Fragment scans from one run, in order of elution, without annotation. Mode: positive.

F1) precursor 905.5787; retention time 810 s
moz = [905.5767, 627.2802, 903.5621, 607.2543, 626.2727, 567.2576, 625.2648, 628.2837, 902.6583, 547.2316];
h = [999, 640, 516, 431, 412, 277, 271, 226, 202, 192];

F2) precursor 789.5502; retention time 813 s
moz = [789.5457, 786.5867, 787.5974, 235.0967, 505.2715, 677.4196, 348.1817, 279.0815, 731.5408, 561.3380];
h = [999, 148, 126, 109, 105, 93, 90, 87, 75, 70];

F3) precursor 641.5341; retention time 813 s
moz = [641.5303, 639.5501, 254.1750, 267.1298, 311.2967, 551.2078, 638.4759, 496.4604, 283.2722, 639.3168];
h = [999, 832, 76, 73, 70, 67, 57, 48, 47, 43];

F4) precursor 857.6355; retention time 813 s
moz = [857.6254, 581.2324, 504.2418, 855.6587, 503.2387, 519.2296, 738.6054, 117.0942, 622.5433, 538.2437];
h = [999, 123, 99, 94, 90, 83, 62, 61, 60, 59];

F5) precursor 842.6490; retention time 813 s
moz = [842.6426, 279.0852, 297.0956, 565.2446, 733.4880, 566.2442, 503.2417, 251.0921, 785.5873, 521.2572];
h = [999, 929, 578, 503, 402, 379, 360, 320, 302, 269];

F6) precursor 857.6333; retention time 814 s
moz = [857.6304, 582.2470, 581.2388, 503.2361, 519.2405, 814.4857, 855.6068, 855.6849, 285.2806, 401.2673];
h = [999, 84, 69, 65, 64, 55, 51, 49, 47, 46];

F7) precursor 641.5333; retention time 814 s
moz = [641.5303, 639.5541, 639.6365, 283.2630, 598.4384, 639.4588, 639.4036, 127.1115, 291.2369, 639.8085];
h = [999, 768, 113, 86, 82, 75, 66, 64, 63, 61];

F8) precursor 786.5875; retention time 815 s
moz = [786.5829, 279.0851, 729.5229, 617.4016, 297.0965, 235.0954, 677.4288, 699.5580, 784.5746, 261.0793];
h = [999, 920, 638, 611, 497, 419, 352, 312, 288, 274];

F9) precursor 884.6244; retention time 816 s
moz = [884.6257, 429.0883, 607.2939, 606.2826, 355.0685, 592.2703, 609.2628, 827.5493, 533.2665, 299.0644];
h = [999, 533, 466, 366, 360, 297, 285, 253, 248, 213];

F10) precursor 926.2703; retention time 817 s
moz = [355.0714, 371.1024, 372.1028, 356.0725, 357.0684, 299.0638, 359.0266, 285.0103, 445.1212, 446.1210];
h = [999, 628, 369, 357, 355, 351, 349, 305, 303, 256];

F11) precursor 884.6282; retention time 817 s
moz = [884.6307, 593.2732, 827.5465, 429.0888, 607.2964, 592.2653, 355.0740, 609.2651, 828.5493, 221.0820];
h = [999, 501, 312, 269, 214, 210, 199, 194, 188, 156];

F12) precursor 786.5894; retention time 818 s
moz = [786.5930, 279.0886, 729.5333, 617.3986, 297.0950, 677.4248, 730.5350, 207.0964, 261.0778, 233.0819];
h = [999, 793, 492, 470, 440, 423, 293, 278, 266, 216];

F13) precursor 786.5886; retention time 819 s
moz = [279.0866, 786.5936, 729.5318, 297.0991, 677.4250, 730.5306, 617.4032, 505.2800, 235.0975, 251.0916];
h = [999, 846, 699, 524, 437, 324, 308, 292, 284, 267];

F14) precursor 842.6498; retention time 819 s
moz = [279.0872, 842.6496, 839.6234, 673.4625, 297.0954, 840.6328, 503.2499, 674.4644, 261.0790, 785.5900];
h = [999, 765, 632, 549, 488, 414, 400, 310, 294, 289];

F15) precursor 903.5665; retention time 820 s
moz = [901.5567, 903.5680, 607.2550, 608.2538, 886.5628, 575.2665, 576.2615, 609.2636, 624.2883, 627.2711];
h = [999, 929, 787, 451, 366, 353, 332, 305, 290, 263];

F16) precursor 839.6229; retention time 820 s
moz = [839.6191, 279.0847, 565.2397, 504.2418, 835.5978, 297.0999, 566.2485, 474.3820, 673.4623, 836.5949];
h = [999, 209, 191, 142, 127, 125, 119, 113, 102, 90];

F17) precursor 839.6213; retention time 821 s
moz = [839.6163, 503.2466, 297.0963, 279.0837, 565.2464, 207.0972, 835.6081, 836.5854, 177.0891, 228.2030];
h = [999, 190, 160, 153, 111, 106, 104, 97, 95, 94];

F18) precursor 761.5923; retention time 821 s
moz = [500.3941, 501.3969, 236.1495, 482.3825, 483.3847, 761.5875, 237.1532, 144.1006, 162.1123, 502.4013];
h = [999, 244, 238, 200, 62, 41, 35, 30, 27, 22];

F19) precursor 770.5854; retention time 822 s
moz = [770.5815, 766.6473, 767.6467, 502.4002, 501.3972, 768.6495, 503.4026, 236.1498, 766.7217, 515.2411];
h = [999, 768, 592, 368, 330, 227, 158, 149, 143, 118];

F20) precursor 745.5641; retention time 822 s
moz = [743.5993, 741.6433, 742.6313, 745.5611, 488.4002, 236.1472, 237.1521, 489.3965, 633.4305, 299.0572];
h = [999, 645, 410, 391, 182, 180, 175, 153, 135, 116];

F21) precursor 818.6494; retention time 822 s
moz = [814.5693, 536.2704, 815.5726, 535.2675, 818.6421, 537.2774, 816.5781, 538.2913, 534.2577, 448.2242];
h = [999, 804, 705, 348, 287, 259, 212, 109, 85, 77];

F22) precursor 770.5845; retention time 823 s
moz = [770.5823, 766.6462, 767.6561, 768.6422, 502.4034, 236.1510, 501.3940, 237.1555, 238.1562, 503.4102];
h = [999, 609, 369, 217, 177, 160, 145, 134, 103, 100];

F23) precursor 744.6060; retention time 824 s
moz = [740.6333, 741.6417, 742.6465, 236.1496, 488.3943, 744.6039, 489.3944, 470.3827, 475.3766, 471.3941];
h = [999, 849, 410, 335, 278, 277, 221, 132, 129, 116];

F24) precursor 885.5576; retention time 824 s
moz = [593.2744, 885.5534, 533.2528, 592.2673, 594.2832, 607.2855, 611.2856, 867.5421, 534.2576, 606.2802];
h = [999, 785, 572, 469, 275, 265, 215, 207, 206, 149];

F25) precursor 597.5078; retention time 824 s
moz = [597.5078, 595.5236, 595.3832, 239.1474, 595.4398, 580.5641, 594.4984, 551.9760, 139.0927, 339.3201];
h = [999, 527, 162, 125, 95, 79, 72, 70, 59, 57];

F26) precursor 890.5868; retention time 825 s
moz = [890.5840, 887.5613, 611.2814, 593.2715, 594.2789, 886.5610, 888.5659, 610.2755, 612.2919, 886.6460];
h = [999, 864, 827, 717, 702, 698, 623, 483, 418, 396];

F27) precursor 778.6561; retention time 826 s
moz = [778.6560, 514.4073, 500.4005, 516.3931, 237.1514, 236.1521, 515.4124, 252.1478, 498.3771, 775.6141];
h = [999, 201, 190, 178, 116, 101, 94, 88, 80, 80];

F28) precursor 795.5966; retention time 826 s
moz = [795.5961, 793.5452, 793.6577, 792.6576, 792.5646, 791.5622, 252.1518, 544.2982, 515.2354, 686.4537];
h = [999, 259, 165, 152, 122, 120, 117, 110, 108, 91];

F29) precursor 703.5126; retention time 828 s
moz = [703.5126, 591.3884, 699.5785, 701.5847, 700.5740, 592.3875, 701.5383, 479.2588, 593.3949, 700.6415];
h = [999, 279, 186, 185, 135, 111, 106, 100, 72, 68];

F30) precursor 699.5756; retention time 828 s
moz = [699.5750, 697.5874, 696.6144, 591.3862, 177.0892, 479.2623, 458.3811, 460.4027, 475.4098, 488.4391];
h = [999, 242, 133, 124, 93, 90, 85, 81, 81, 81];

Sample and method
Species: Cyanobacteria
Mass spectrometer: maXis
Preparation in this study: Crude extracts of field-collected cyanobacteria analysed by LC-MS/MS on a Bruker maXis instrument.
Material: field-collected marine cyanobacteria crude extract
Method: maXis LC-MS/MS
Project: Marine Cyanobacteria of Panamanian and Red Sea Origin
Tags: cyanobacteria
